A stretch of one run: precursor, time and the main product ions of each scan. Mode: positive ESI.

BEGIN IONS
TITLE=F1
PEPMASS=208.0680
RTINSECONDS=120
70.072 43
107.055 106
110.074 46
116.053 120
134.063 89
144.048 520
146.067 89
148.044 188
156.980 55
162.060 999
163.063 52
174.989 62
END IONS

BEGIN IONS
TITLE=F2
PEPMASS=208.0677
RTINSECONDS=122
107.054 83
110.077 67
116.052 62
117.061 41
118.070 75
119.072 82
133.090 48
134.064 108
144.048 573
144.080 46
146.064 122
147.067 51
148.044 145
162.060 999
163.068 89
174.991 85
END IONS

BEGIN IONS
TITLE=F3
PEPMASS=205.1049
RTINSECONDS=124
91.060 40
115.059 197
117.063 106
118.070 811
119.074 57
130.069 114
132.085 294
142.069 226
143.077 390
144.049 56
144.085 460
145.089 43
146.064 999
147.068 90
159.096 193
162.060 77
170.064 200
188.074 184
END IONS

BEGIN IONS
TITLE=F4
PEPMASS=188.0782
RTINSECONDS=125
91.059 154
115.059 372
116.064 82
117.063 145
118.070 999
119.074 68
128.056 30
130.070 36
142.069 288
143.077 861
144.084 309
145.072 35
146.065 340
147.068 27
155.065 56
170.065 89
END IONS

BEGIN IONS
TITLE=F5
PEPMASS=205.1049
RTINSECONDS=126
91.060 49
115.059 167
117.063 124
118.070 951
119.073 50
130.070 166
132.085 295
142.070 235
143.077 519
144.085 437
145.087 44
146.064 999
147.067 94
155.065 52
159.097 188
160.080 36
170.064 197
188.074 134
END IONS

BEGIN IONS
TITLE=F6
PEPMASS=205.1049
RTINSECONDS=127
91.059 68
115.059 174
117.064 124
118.070 981
119.073 57
130.070 186
132.085 315
142.070 239
143.077 466
144.051 28
144.085 482
145.088 39
146.064 999
147.067 60
155.065 46
159.096 183
170.065 199
188.074 148
END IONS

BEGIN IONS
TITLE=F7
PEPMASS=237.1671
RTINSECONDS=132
70.071 47
72.086 92
84.087 105
107.054 999
120.086 51
125.075 46
130.094 44
149.064 97
167.922 59
185.933 48
203.941 61
220.138 142
END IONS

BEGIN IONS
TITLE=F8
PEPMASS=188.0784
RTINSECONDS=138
91.060 197
115.059 356
116.065 75
117.063 159
118.070 999
119.072 38
142.070 257
143.077 827
144.084 262
145.088 27
146.065 332
147.069 25
155.065 71
170.064 106
END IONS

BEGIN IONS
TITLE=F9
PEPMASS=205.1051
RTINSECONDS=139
91.059 60
115.059 164
117.063 119
118.070 902
119.072 55
130.070 177
132.085 286
142.069 227
143.077 460
144.085 451
145.088 29
146.065 999
147.068 69
155.064 42
159.096 144
160.080 32
170.064 176
188.075 163
END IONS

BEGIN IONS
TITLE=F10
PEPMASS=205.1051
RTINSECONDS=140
91.060 73
115.059 185
117.063 145
118.070 954
119.073 63
130.070 195
132.086 317
142.070 232
143.077 481
144.085 479
145.088 32
146.065 999
147.068 69
155.065 57
159.096 171
160.081 37
170.065 188
188.075 162
END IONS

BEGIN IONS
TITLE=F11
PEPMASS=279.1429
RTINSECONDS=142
70.072 94
91.060 175
100.081 137
110.077 31
116.075 206
118.071 50
118.092 147
119.054 245
121.035 45
123.084 75
136.043 33
136.081 999
137.084 49
138.086 31
220.034 39
END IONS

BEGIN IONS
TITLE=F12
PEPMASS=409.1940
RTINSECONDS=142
110.080 21
118.071 20
132.087 35
143.080 22
144.085 42
146.065 233
147.069 46
156.082 20
159.096 74
160.099 22
171.068 29
186.115 26
188.075 999
189.077 103
204.126 24
205.101 259
206.103 29
244.130 24
END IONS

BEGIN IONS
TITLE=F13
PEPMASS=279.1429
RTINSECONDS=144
70.071 70
91.060 129
100.081 211
110.076 44
116.075 272
118.070 36
118.090 199
119.054 162
119.093 31
120.056 30
121.066 31
123.083 91
128.074 36
136.080 999
137.083 117
147.047 26
249.035 30
END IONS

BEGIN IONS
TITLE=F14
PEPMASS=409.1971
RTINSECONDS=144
144.085 61
146.064 205
147.073 23
159.096 42
186.120 23
188.075 999
189.079 118
205.101 164
206.104 28
212.105 25
244.135 21
389.195 24
END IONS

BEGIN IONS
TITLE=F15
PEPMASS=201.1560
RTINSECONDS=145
70.072 83
91.059 81
115.058 189
117.063 139
118.070 999
130.070 354
132.084 318
142.070 289
143.078 473
144.085 314
146.064 626
155.066 84
158.976 128
159.094 111
170.064 103
175.124 135
176.986 133
188.076 88
END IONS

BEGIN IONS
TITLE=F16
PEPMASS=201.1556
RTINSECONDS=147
70.071 99
86.101 180
115.058 300
116.069 89
117.063 126
118.070 999
130.070 293
132.087 260
142.072 266
143.077 466
144.085 328
146.065 724
158.097 87
158.972 77
170.065 184
175.122 187
176.986 120
188.074 84
END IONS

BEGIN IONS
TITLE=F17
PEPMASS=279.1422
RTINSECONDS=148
70.072 89
91.060 214
100.081 82
107.053 20
110.079 28
116.075 304
117.079 21
118.069 50
118.089 78
119.053 224
120.085 54
123.085 151
136.080 999
137.083 78
END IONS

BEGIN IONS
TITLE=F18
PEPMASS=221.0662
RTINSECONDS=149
107.065 297
108.074 909
120.085 49
159.084 67
169.068 105
170.071 81
185.087 692
186.095 999
187.094 83
END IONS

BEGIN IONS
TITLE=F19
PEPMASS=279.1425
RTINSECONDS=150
70.072 88
91.060 160
100.079 30
107.055 24
110.077 26
116.076 294
119.054 206
120.085 28
123.085 51
136.080 999
137.084 53
147.048 26
END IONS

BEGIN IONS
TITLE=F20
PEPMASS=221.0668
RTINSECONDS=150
70.072 52
80.053 30
84.088 33
91.060 45
107.065 249
108.073 617
109.077 29
145.067 28
159.081 53
169.068 52
170.073 75
185.052 32
185.086 667
186.094 999
187.096 45
221.063 225
END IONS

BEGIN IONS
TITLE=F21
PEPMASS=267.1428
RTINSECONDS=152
70.072 98
74.067 171
84.049 89
84.086 77
86.103 97
103.059 66
107.056 64
110.075 190
119.055 61
120.085 999
121.090 88
130.069 62
131.057 67
136.080 59
146.064 74
166.090 254
176.109 61
187.111 62
END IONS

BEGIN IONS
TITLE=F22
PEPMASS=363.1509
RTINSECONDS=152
70.070 35
86.040 114
110.076 198
113.077 43
146.068 47
150.056 86
157.100 74
159.082 40
167.111 68
196.060 38
232.113 50
233.098 36
260.106 278
276.103 42
278.117 297
279.125 92
304.096 999
305.099 119
END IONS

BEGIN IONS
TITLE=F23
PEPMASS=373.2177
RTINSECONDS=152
70.070 113
84.087 75
86.103 109
110.075 96
129.106 124
130.091 90
131.085 104
133.067 68
156.081 110
157.098 62
163.063 69
167.084 75
209.057 63
215.143 999
216.100 87
216.146 69
245.124 64
371.187 77
END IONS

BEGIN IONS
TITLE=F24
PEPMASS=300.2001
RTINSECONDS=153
70.072 330
84.088 113
86.102 267
102.059 63
102.095 134
110.077 74
123.072 57
126.097 182
146.065 129
153.044 61
156.079 70
162.065 58
166.092 59
183.113 65
183.153 86
187.112 999
188.114 67
239.179 69
END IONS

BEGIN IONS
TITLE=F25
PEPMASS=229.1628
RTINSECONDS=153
69.076 32
70.071 217
72.088 21
84.086 51
86.102 556
87.106 26
110.076 103
116.075 999
117.077 21
120.086 23
130.093 22
134.075 29
147.117 24
182.121 49
END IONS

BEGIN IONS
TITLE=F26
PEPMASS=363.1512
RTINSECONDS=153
86.040 88
110.076 142
111.061 31
150.058 41
156.085 29
167.112 27
176.074 41
205.104 40
229.158 38
232.113 68
235.121 29
260.106 341
261.108 45
276.100 44
278.116 359
279.119 53
304.096 999
305.099 107
END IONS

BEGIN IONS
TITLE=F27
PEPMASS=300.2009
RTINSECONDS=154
70.071 196
72.089 40
84.086 197
86.102 126
102.096 225
110.076 114
123.081 40
123.121 112
126.096 183
129.107 45
130.091 72
136.077 40
146.063 41
147.112 42
153.046 59
175.122 49
187.111 999
188.115 48
END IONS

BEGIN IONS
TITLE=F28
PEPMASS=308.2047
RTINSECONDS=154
84.086 245
86.102 115
110.076 151
121.034 82
130.090 116
137.111 903
138.115 241
158.102 88
180.090 106
220.185 175
221.168 566
222.176 91
222.200 97
246.201 124
262.195 135
264.208 999
265.210 102
266.189 543
END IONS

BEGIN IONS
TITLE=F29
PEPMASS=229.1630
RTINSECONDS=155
69.075 69
70.071 397
84.088 30
86.102 820
87.106 32
110.075 62
116.075 999
117.078 73
130.091 27
END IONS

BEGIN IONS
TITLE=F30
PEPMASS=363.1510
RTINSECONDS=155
84.087 32
86.040 111
110.076 105
113.076 30
150.059 32
167.110 51
176.075 38
205.102 31
229.157 27
232.109 41
260.106 262
261.109 38
276.099 35
278.117 350
279.120 36
304.095 999
305.097 148
330.194 25
END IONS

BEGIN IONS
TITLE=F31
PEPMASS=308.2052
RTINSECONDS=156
70.072 68
84.087 92
86.103 108
110.075 137
137.112 999
138.117 107
175.124 58
180.092 101
220.184 161
221.169 379
222.173 69
222.200 88
246.200 80
262.195 178
264.210 682
265.212 115
266.190 373
290.189 121
END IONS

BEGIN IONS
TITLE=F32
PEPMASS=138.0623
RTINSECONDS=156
78.040 276
79.047 254
80.054 31
92.057 10
93.063 12
94.034 14
95.042 20
96.050 281
97.053 22
106.034 11
108.050 116
109.058 12
111.037 42
124.044 129
136.045 22
138.060 999
END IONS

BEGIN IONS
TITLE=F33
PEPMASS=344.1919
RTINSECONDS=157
70.071 334
110.077 719
112.056 263
129.106 193
130.089 224
132.049 311
136.080 436
147.116 207
156.080 199
231.101 999
232.108 169
257.107 281
284.116 277
285.103 917
296.199 223
302.130 303
327.124 166
342.204 354
END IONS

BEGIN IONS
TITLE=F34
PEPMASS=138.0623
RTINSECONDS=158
78.040 371
79.047 276
80.054 46
93.062 10
94.034 10
94.070 8
95.042 17
96.050 281
97.053 14
106.034 19
108.049 117
109.056 17
110.063 21
111.036 21
112.040 8
124.044 119
136.044 20
138.059 999
END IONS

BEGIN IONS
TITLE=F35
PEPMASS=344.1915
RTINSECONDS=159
70.072 257
84.086 205
86.102 223
110.076 999
132.050 414
136.081 370
155.084 198
156.082 340
194.073 213
231.100 844
257.107 224
259.125 358
284.116 479
285.103 593
296.201 279
302.128 516
327.122 364
342.206 586
END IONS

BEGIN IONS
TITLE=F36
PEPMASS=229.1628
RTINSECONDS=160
69.077 29
70.071 333
72.087 39
84.087 27
86.102 600
87.104 24
116.075 999
117.079 38
149.063 21
END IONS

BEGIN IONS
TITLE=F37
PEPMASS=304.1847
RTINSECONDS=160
69.075 60
84.087 53
85.034 619
86.102 44
97.070 161
100.080 424
110.075 71
115.080 221
125.064 999
137.111 68
143.074 367
144.107 183
145.104 49
146.086 168
227.095 208
245.106 140
245.128 78
264.211 58
END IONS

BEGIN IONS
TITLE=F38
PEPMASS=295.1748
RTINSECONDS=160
70.072 228
84.087 273
86.102 999
107.054 223
110.077 174
112.091 107
120.083 91
123.050 103
129.107 166
130.089 137
136.080 563
137.065 430
147.051 109
147.117 158
165.057 344
182.086 110
206.122 165
236.132 137
END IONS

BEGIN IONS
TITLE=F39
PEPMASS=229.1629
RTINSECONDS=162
70.071 270
72.087 89
86.102 498
87.105 21
116.076 999
117.078 29
149.064 26
END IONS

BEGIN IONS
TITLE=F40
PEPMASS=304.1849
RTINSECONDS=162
69.076 55
84.086 47
85.034 685
97.070 188
100.081 221
115.081 267
125.064 999
126.068 79
137.112 151
143.075 413
144.106 183
146.086 80
161.084 48
199.100 46
221.168 51
227.095 258
245.105 124
264.212 70
END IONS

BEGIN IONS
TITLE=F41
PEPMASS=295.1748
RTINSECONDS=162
69.076 68
84.086 114
86.102 999
87.106 51
107.054 163
110.075 82
119.055 80
123.049 136
130.091 116
136.080 355
137.064 150
147.049 81
147.117 52
149.066 47
165.060 211
182.087 122
206.121 260
236.129 72
END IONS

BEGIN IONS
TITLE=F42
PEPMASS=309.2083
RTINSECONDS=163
84.087 50
86.102 44
128.112 31
137.112 999
138.116 108
164.134 31
205.176 38
220.185 94
221.169 395
222.173 76
222.200 66
246.199 37
262.195 154
264.211 637
265.215 124
266.189 347
267.193 62
290.190 43
END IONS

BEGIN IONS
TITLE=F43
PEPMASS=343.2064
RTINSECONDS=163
70.071 354
84.087 208
86.102 190
110.028 128
110.075 210
125.075 240
130.091 194
136.081 140
150.059 177
184.113 110
195.079 227
207.081 139
229.158 621
239.143 975
240.146 123
267.137 366
309.148 999
341.139 277
END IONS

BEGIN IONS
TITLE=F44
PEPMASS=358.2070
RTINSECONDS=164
70.071 186
84.086 61
86.102 123
110.074 63
116.077 68
129.106 60
130.093 51
136.079 55
180.117 80
181.055 50
181.101 130
182.058 65
229.158 69
245.116 999
246.119 108
282.132 48
339.203 94
340.207 57
END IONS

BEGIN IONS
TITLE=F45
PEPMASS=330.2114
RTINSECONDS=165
70.071 454
84.087 94
86.102 222
98.066 58
110.077 365
116.075 77
120.086 46
129.108 97
130.091 113
156.081 84
162.060 42
199.112 68
201.126 48
217.122 999
218.126 86
282.184 333
283.181 87
328.190 143
END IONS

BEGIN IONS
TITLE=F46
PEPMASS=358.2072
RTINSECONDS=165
70.071 416
84.050 71
86.102 138
110.076 52
129.107 69
180.119 121
181.052 53
181.102 243
183.156 51
208.112 111
209.096 89
229.159 144
233.132 49
245.117 999
246.121 74
282.129 49
300.139 51
339.204 134
END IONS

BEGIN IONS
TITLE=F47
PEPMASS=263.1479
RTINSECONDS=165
70.071 474
84.087 92
86.101 120
107.055 58
110.077 163
115.060 56
117.070 48
120.085 257
130.069 56
136.082 128
137.065 270
142.069 252
145.080 76
170.064 999
171.067 154
188.076 288
195.090 54
239.116 75
END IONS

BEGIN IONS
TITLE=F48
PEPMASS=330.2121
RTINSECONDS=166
70.072 390
84.085 92
86.102 271
95.065 95
110.076 629
116.075 122
129.108 72
130.090 67
156.082 101
171.118 69
183.153 118
217.123 999
218.127 82
229.160 178
254.164 67
282.185 792
283.183 101
328.189 273
END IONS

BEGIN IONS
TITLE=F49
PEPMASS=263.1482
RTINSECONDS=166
70.072 450
84.086 185
86.103 167
103.057 75
107.055 94
110.077 258
120.086 189
122.076 104
136.080 162
137.063 279
142.069 289
167.093 79
170.064 999
171.065 108
188.076 258
197.043 88
239.118 88
261.138 158
END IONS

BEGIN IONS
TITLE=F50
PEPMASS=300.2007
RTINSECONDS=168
70.072 662
71.074 84
84.088 123
85.035 92
86.101 125
107.052 70
110.077 164
129.109 80
130.090 57
132.106 57
136.066 274
137.064 77
141.106 303
183.156 76
187.114 60
217.104 60
229.158 999
230.162 112
END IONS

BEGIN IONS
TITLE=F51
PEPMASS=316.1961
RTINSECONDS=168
70.071 720
72.086 72
84.087 155
86.102 205
110.077 154
116.075 105
129.107 94
130.091 110
147.116 72
157.101 547
158.063 87
170.063 120
185.096 127
196.150 82
215.143 853
216.145 87
229.158 999
230.161 135
END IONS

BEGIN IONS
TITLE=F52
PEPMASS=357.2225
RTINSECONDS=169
70.072 659
83.066 245
84.049 200
86.102 201
102.096 284
110.076 156
129.107 124
130.090 171
155.085 185
180.117 281
181.101 999
182.103 147
208.112 290
209.097 474
221.059 192
229.158 664
245.118 172
339.206 279
END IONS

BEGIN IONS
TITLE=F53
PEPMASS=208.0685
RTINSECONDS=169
116.054 120
134.064 153
144.049 244
148.043 53
162.059 999
163.062 71
END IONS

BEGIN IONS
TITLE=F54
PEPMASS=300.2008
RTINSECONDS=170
70.071 411
84.086 55
98.065 64
107.054 43
110.075 146
129.106 58
132.107 46
136.067 89
136.079 108
137.064 44
141.107 206
156.082 55
157.081 48
162.058 91
169.102 133
226.050 50
229.158 999
230.161 82
END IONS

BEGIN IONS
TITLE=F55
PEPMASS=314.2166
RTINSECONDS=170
70.071 387
72.087 80
84.086 37
86.101 29
110.075 41
118.090 23
130.092 22
157.082 31
157.102 125
162.060 35
169.138 107
185.096 41
197.133 44
215.143 999
216.147 79
229.158 235
END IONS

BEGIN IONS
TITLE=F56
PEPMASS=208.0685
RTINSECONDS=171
92.055 25
116.054 138
134.064 173
144.049 266
145.052 21
148.044 79
162.059 999
163.062 66
END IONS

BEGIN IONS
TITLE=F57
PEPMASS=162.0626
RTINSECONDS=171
79.060 28
89.044 387
90.045 21
91.059 41
95.055 22
105.050 50
106.070 64
107.054 130
116.054 999
117.060 80
133.057 72
134.064 409
135.067 25
144.049 629
145.053 64
162.059 478
END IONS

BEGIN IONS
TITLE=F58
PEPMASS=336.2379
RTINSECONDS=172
100.081 20
107.054 218
114.096 45
149.064 72
171.153 34
206.121 999
207.124 100
319.205 21
END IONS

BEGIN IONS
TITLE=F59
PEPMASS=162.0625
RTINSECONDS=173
79.060 37
89.044 442
90.045 35
91.060 36
95.054 32
105.050 45
106.070 69
107.054 132
116.054 999
117.059 101
133.056 78
134.064 382
135.068 23
144.049 639
145.053 51
162.060 426
END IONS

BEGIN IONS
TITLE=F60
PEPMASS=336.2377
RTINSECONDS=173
100.081 43
107.054 249
114.096 36
149.064 77
162.059 34
171.154 38
188.180 22
206.122 999
207.125 117
319.204 34
END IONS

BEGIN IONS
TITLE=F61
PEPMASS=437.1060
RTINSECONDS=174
162.059 223
163.063 31
190.054 39
208.064 41
230.046 999
231.049 120
264.021 45
282.032 121
300.042 25
END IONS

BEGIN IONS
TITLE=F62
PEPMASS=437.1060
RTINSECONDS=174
162.059 244
163.063 39
190.054 32
208.064 40
230.046 999
231.049 126
264.022 50
282.031 135
300.042 21
END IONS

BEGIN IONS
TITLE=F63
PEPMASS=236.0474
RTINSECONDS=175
107.055 106
116.055 158
133.058 91
134.064 111
144.048 211
146.067 72
148.042 54
161.050 172
162.059 999
163.060 109
178.056 57
202.026 63
208.010 72
210.048 131
217.995 59
220.030 91
228.060 111
233.991 62
END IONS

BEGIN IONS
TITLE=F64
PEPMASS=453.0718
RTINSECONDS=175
86.102 706
136.081 77
156.082 83
162.059 659
190.053 169
199.184 96
208.066 407
220.032 94
238.045 102
245.189 999
246.012 233
246.194 216
251.105 94
256.052 160
264.021 339
282.033 897
283.036 128
300.042 195
END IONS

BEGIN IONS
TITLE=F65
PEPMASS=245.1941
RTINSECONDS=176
69.078 58
84.087 107
85.033 159
86.102 999
87.105 62
123.121 132
134.066 142
144.049 172
162.059 978
163.063 62
174.026 72
192.037 108
202.021 94
208.032 73
210.048 237
220.031 158
228.056 125
238.043 237
END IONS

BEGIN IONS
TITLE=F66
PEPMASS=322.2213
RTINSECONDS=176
86.101 82
110.076 51
120.086 66
146.064 53
151.127 879
162.058 87
188.075 55
234.200 166
235.183 434
236.188 76
236.214 74
276.211 218
278.226 999
279.229 144
280.206 450
281.207 64
304.207 56
320.202 80
END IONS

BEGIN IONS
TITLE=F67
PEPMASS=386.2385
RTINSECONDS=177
70.071 94
83.066 59
84.086 96
86.102 63
95.066 75
110.076 999
111.078 65
112.094 71
136.079 72
156.080 479
157.086 61
162.057 77
229.158 78
338.210 188
340.225 580
341.225 100
342.241 76
384.215 303
END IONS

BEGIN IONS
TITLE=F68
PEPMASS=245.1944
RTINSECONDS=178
69.076 101
84.086 213
85.034 83
86.102 999
102.096 251
112.117 93
123.121 125
134.065 82
144.049 113
155.122 238
162.060 639
178.081 109
192.038 94
202.021 95
209.101 156
220.031 116
228.057 125
238.042 169
END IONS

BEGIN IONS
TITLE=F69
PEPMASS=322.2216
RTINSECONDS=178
84.086 62
151.127 999
152.130 120
164.135 64
219.190 64
234.199 151
235.183 526
236.188 81
236.214 97
260.217 63
276.211 231
278.136 173
278.226 982
279.229 162
280.172 109
280.206 495
281.207 71
303.133 88
END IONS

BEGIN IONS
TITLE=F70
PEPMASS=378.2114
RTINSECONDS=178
70.072 319
117.061 36
120.085 82
136.079 120
169.137 81
182.085 48
197.134 44
216.091 192
218.108 60
231.101 59
234.128 269
240.094 58
246.104 64
258.104 39
279.137 999
280.143 116
286.099 100
364.189 36
END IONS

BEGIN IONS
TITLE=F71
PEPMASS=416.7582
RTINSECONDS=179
70.071 56
72.088 38
86.101 60
110.068 37
116.075 49
129.107 32
141.070 47
156.082 30
162.060 999
163.063 100
169.138 39
190.054 261
191.056 31
208.064 449
209.067 43
229.160 118
338.282 38
414.227 47
END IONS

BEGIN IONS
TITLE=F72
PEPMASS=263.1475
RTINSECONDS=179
70.072 46
103.060 102
104.063 21
116.075 224
120.086 999
121.089 86
145.034 43
177.067 68
203.048 25
221.060 59
247.076 39
END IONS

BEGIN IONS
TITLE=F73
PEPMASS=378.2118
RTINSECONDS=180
70.070 288
84.087 55
86.101 67
98.065 66
110.076 75
120.086 151
130.092 78
136.080 151
156.083 64
169.137 86
182.085 56
188.077 56
197.131 69
216.092 76
231.099 58
234.128 102
279.137 999
280.138 117
END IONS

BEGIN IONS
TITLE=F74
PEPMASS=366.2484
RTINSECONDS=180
84.086 45
86.102 52
100.080 63
110.076 64
114.096 68
130.092 61
136.080 47
137.064 412
138.067 44
147.118 41
162.059 51
171.154 56
175.122 45
179.074 88
188.180 49
236.131 999
237.136 77
349.211 42
END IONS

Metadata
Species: Mus musculus
Mass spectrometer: impact
Preparation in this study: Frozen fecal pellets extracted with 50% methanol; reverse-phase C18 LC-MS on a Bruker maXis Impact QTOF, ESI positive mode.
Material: feces
Latitude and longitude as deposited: 32.84 N, 117.26 W
Health: healthy
Treatment: uninfected control
Method: LC-MS C18 positive ESI, maXis Impact
Time: day 10 post-infection
Extract: 50% methanol
Infection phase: post
Accession: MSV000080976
